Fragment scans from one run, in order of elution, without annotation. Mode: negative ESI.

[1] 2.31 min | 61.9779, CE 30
(61.9870 999)

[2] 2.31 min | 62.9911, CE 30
(62.9841 999) / (62.9908 290)

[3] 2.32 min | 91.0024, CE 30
(57.2809 999) / (82.5439 987)

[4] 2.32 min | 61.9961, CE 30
(61.9870 999)

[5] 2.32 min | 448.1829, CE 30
(61.9870 999)

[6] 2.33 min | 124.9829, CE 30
(50.2697 233) / (53.5354 223) / (59.7276 249) / (61.9871 999) / (85.2031 335)

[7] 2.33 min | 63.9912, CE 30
(63.9913 999)

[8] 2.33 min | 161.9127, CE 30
(61.9870 173) / (115.9196 999) / (161.9128 279)

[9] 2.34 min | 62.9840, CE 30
(62.9841 999) / (62.9909 305)

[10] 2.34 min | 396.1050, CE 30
(61.9870 999)

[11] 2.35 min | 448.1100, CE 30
(61.9870 999)

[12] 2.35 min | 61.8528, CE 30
(61.9870 999)

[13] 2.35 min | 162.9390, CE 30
(61.9870 999) / (116.9197 172)

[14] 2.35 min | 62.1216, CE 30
(61.9870 999)

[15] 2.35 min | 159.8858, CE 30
(61.9870 999) / (113.9251 217) / (159.8860 481)

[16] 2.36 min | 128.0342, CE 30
(58.2861 20) / (128.0341 999)

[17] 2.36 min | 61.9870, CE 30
(61.9870 999)

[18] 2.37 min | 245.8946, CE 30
(61.9870 999) / (199.9012 440) / (245.8948 439)

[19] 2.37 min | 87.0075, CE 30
(72.9919 91) / (75.9043 58) / (78.8765 59) / (87.0076 999)

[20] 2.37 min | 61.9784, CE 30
(61.9870 999)

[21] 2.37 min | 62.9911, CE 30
(62.9841 999) / (62.9908 291)

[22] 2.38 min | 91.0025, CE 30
(54.6977 999) / (87.2991 970)

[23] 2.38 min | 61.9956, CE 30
(61.9870 999)

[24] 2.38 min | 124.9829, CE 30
(52.5108 176) / (58.3044 200) / (61.9870 999) / (65.9823 202) / (90.5403 190)

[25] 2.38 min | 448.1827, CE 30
(61.9870 999)

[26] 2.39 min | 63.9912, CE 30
(63.9913 999)

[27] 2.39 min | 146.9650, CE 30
(61.9870 999) / (87.0073 62)

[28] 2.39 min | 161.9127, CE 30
(61.9870 133) / (115.9196 999) / (161.9128 308)

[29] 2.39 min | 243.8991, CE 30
(61.9870 999) / (197.9060 447) / (243.8994 424)

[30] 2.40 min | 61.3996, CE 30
(61.3976 831) / (61.4016 958) / (61.5820 644) / (61.7254 999) / (61.8527 527)

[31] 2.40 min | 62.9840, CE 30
(62.9841 999) / (62.9910 313)

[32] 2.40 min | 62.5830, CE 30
(61.9869 999) / (62.9839 28) / (62.9910 9)

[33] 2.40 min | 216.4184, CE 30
(124.8900 195) / (188.8949 464) / (213.1267 343) / (213.1523 999)

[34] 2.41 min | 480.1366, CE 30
(61.9870 999)

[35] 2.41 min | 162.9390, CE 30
(61.9870 999) / (116.9197 169)

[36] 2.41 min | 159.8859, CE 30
(61.9870 999) / (113.9251 300) / (159.8860 489)

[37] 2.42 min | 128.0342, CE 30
(61.9870 27) / (70.9333 16) / (72.0429 18) / (128.0343 999)

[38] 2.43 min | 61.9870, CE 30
(61.9870 999)

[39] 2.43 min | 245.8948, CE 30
(61.9870 999) / (199.9013 360) / (245.8949 410)

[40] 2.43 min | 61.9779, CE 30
(61.9870 999)

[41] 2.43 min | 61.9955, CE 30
(61.9870 999)

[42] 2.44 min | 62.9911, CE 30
(62.9842 999) / (62.9907 289)

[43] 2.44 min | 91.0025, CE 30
(65.0223 954) / (70.3867 999)

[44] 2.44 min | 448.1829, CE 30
(61.9870 999)

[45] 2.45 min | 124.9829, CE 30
(61.9871 999) / (64.4324 221) / (97.0740 202)

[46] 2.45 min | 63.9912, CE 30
(63.9913 999)

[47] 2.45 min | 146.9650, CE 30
(61.9870 999)

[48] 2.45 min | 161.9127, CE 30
(61.9870 144) / (115.9196 999) / (161.9128 301)

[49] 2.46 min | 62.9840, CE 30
(62.9841 999) / (62.9909 293)

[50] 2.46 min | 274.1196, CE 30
(61.9870 999)

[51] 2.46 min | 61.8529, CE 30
(61.9870 999)

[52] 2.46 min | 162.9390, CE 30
(61.9870 999) / (116.9197 179)

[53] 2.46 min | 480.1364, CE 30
(61.9870 999)

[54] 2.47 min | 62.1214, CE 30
(61.9870 999)

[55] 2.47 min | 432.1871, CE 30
(61.9870 999)

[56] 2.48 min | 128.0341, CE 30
(106.3995 23) / (128.0342 999)

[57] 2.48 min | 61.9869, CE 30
(61.9870 999)

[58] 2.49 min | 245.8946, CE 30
(61.9870 999) / (199.9012 390) / (245.8948 390)

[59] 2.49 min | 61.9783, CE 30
(61.9870 999)

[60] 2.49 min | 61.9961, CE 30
(61.9870 999)

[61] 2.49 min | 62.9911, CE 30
(62.9841 999) / (62.9908 293)

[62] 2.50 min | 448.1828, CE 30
(61.9870 999)

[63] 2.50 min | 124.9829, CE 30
(56.3116 154) / (61.5648 151) / (61.9870 999) / (93.5957 156)

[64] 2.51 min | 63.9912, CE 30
(63.9912 999)

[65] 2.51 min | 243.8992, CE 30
(61.9870 999) / (72.9918 37) / (197.9059 436) / (243.8993 426)

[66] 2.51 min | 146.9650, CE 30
(61.9870 999)

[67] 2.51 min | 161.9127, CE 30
(61.9870 103) / (115.9196 999) / (161.9128 294)

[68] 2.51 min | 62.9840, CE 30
(62.9841 999) / (62.9909 303)

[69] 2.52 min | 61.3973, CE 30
(61.3950 797) / (61.3987 275) / (61.5801 999) / (61.8511 625)

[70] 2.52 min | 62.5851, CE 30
(61.9869 999) / (62.9839 27) / (62.9910 8)

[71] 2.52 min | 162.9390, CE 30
(61.9870 999) / (116.9197 135)

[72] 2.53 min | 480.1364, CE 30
(61.9870 999)

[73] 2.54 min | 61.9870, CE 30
(61.9870 999)

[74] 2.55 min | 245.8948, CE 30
(61.9870 999) / (199.9013 362) / (245.8949 361)

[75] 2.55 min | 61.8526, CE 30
(61.9870 999)

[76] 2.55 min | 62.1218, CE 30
(61.9870 999)

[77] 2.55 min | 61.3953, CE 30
(61.3937 572) / (61.3977 221) / (61.5788 230) / (61.5904 160) / (61.8521 999)

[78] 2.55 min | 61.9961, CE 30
(61.9870 999)

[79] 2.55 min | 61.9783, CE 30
(61.9870 999)

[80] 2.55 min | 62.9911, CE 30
(62.9841 999) / (62.9909 300)

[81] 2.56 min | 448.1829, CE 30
(61.9870 999)

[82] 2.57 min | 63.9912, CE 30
(63.9913 999)

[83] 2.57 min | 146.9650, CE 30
(61.9870 999)

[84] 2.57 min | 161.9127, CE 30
(61.9870 133) / (115.9196 999) / (161.9128 288)

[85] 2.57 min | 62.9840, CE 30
(62.9841 999) / (62.9910 305)

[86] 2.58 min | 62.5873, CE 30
(61.9869 999) / (62.9839 29) / (62.9910 9)

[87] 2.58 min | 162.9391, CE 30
(61.9870 999) / (116.9197 141)

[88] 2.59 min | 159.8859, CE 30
(61.9870 999) / (113.9251 292) / (159.8859 499)

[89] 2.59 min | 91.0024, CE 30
(56.9111 880) / (63.3271 999) / (68.0599 933)

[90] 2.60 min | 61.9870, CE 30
(61.9870 999)

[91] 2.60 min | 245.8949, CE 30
(61.9870 999) / (199.9013 410) / (245.8948 421)

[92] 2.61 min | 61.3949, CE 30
(61.3939 895) / (61.5778 241) / (61.8523 999)

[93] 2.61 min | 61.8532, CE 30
(61.9870 999)

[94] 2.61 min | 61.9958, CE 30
(61.9870 999)

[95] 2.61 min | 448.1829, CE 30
(61.9870 999)

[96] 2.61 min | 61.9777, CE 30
(61.9870 999)

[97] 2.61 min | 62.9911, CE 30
(62.9841 999) / (62.9909 300)

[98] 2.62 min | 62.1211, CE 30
(61.9870 999)

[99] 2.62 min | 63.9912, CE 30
(63.9913 999)

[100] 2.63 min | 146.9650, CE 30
(61.9870 999)

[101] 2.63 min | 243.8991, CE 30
(61.9870 999) / (197.9059 418) / (243.8993 430)

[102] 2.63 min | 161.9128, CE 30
(61.9870 135) / (115.9195 999) / (161.9128 301)

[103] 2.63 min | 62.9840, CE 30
(62.9841 999) / (62.9910 310)

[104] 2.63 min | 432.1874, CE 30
(61.9870 999)

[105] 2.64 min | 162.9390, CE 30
(61.9870 999) / (116.9197 121)

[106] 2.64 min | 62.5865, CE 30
(61.9869 999) / (62.9839 38) / (62.9910 12)

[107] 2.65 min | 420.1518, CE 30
(61.9870 999)

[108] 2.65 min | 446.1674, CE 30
(61.9870 999)

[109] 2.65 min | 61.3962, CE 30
(61.3973 863) / (61.5787 528) / (61.8531 999)

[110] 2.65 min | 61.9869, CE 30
(61.9870 999)

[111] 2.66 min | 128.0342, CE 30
(100.4256 20) / (128.0343 999)

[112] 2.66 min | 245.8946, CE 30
(61.9870 999) / (199.9013 402) / (245.8948 400)

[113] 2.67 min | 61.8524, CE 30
(61.9870 999)

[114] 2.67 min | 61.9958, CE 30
(61.9870 999)

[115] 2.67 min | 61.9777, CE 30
(61.9870 999)

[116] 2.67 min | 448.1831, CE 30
(61.9870 999)

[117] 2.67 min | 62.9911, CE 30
(62.9841 999) / (62.9909 295)

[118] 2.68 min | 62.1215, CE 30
(61.9870 999)

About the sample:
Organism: Arabidopsis thaliana
Acquired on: Thermo Q Exactive HF hybrid Orbitrap
Run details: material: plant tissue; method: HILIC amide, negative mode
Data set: Arabidopsis Nit1 knockout metabolomics
